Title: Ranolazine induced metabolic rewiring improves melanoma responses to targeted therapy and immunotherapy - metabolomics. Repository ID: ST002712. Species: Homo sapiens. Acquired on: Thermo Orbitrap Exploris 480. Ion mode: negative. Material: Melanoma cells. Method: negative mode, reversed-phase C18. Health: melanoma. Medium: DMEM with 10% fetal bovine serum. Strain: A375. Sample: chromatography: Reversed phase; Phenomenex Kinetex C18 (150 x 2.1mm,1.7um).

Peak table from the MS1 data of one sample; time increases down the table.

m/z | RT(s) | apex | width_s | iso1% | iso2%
365.219 | 193 | 3.9e5 | 11 | - | -
119.947 | 193 | 1.0e5 | 16 | - | -
424.274 | 193 | 5.3e4 | 3 | - | -
342.178 | 194 | 6.1e4 | 4 | - | -
157.052 | 194 | 6.3e5 | 1 | - | -
159.067 | 194 | 3.8e5 | 1 | - | -
171.067 | 194 | 3.4e5 | 1 | - | -
68.014 | 194 | 2.8e5 | 2 | - | -
66.010 | 194 | 2.5e5 | 1 | - | -
69.009 | 194 | 1.3e5 | 2 | - | -
173.083 | 194 | 1.0e5 | 1 | - | -
169.052 | 194 | 9.2e4 | 1 | - | -
185.082 | 194 | 6.3e4 | 8 | - | -
201.958 | 194 | 5.3e4 | 4 | - | -
579.358 | 194 | 6.8e4 | 3 | - | -
229.108 | 194 | 5.0e4 | 14 | - | -
99.020 | 195 | 1.0e5 | 2 | - | -
112.986 | 195 | 7.0e5 | 4 | - | -
269.249 | 195 | 6.5e5 | 3 | 21 | -
341.174 | 195 | 4.6e5 | 14 | - | -
847.443 | 195 | 4.1e5 | 4 | 62 | 22
419.151 | 195 | 2.2e5 | 20 | - | -
679.546 | 195 | 2.1e5 | 19 | - | -
343.171 | 195 | 2.0e5 | 13 | - | -
485.272 | 195 | 1.9e5 | 3 | - | -
85.949 | 195 | 1.6e5 | 3 | - | -
654.462 | 195 | 1.2e5 | 11 | - | -
873.459 | 195 | 9.9e4 | 4 | 68 | -
459.224 | 195 | 8.5e4 | 1 | - | -
160.937 | 195 | 6.6e4 | 8 | - | -
599.544 | 195 | 6.4e4 | 2 | - | -
194.049 | 196 | 1.5e5 | 2 | - | -
104.331 | 196 | 1.1e5 | 3 | - | -
98.320 | 196 | 8.4e4 | 3 | - | -
425.185 | 196 | 6.7e4 | 7 | - | -
160.911 | 197 | 8.0e4 | 9 | - | -
394.297 | 197 | 6.5e4 | 2 | - | -
227.399 | 197 | 5.3e5 | 3 | - | -
83.169 | 197 | 3.5e5 | 3 | - | -
104.582 | 197 | 5.6e4 | 1 | - | -
